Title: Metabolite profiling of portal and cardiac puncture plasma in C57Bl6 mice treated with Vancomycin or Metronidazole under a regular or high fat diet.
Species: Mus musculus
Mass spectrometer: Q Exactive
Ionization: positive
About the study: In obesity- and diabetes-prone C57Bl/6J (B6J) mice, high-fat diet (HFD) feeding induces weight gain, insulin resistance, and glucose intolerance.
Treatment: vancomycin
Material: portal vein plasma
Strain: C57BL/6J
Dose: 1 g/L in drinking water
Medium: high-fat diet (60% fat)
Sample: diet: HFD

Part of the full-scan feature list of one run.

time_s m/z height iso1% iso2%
384 387.081 3.9e5 - -
384 167.015 2.9e5 - -
384 114.066 2.2e5 - -
384 256.174 2.0e5 - -
384 560.324 1.2e6 - -
384 504.304 7.4e5 24 -
384 524.272 4.5e5 38 -
384 132.076 2.5e5 - -
384 427.074 2.1e5 - -
385 604.141 2.8e6 29 27
385 226.052 2.7e6 12 -
385 626.122 6.0e5 - -
385 615.131 2.2e5 - -
385 220.062 2.1e5 - -
385 123.091 2.0e5 - -
385 121.064 8.1e5 13 -
385 207.146 1.9e5 - -
385 425.078 1.9e6 18 -
385 193.096 2.2e5 - -
385 204.040 5.4e5 - -
385 138.091 5.3e5 - -
385 128.081 3.2e5 - -
386 258.191 2.9e5 - -
386 308.192 2.9e5 - -
386 244.226 2.8e5 - -
386 622.759 2.1e5 - -
386 224.034 1.8e5 - -
386 246.015 1.0e6 14 -
386 124.086 5.1e5 - -
386 202.044 9.6e5 - -
386 272.231 3.4e5 - -
386 468.306 1.9e5 - -
386 88.112 6.2e5 - -
386 122.096 3.3e5 - -
386 116.106 1.8e5 - -
387 512.465 2.2e5 - -
387 264.050 9.2e5 18 6
387 475.224 1.8e5 - -
387 711.267 2.4e5 - -
388 315.135 1.4e6 13 6
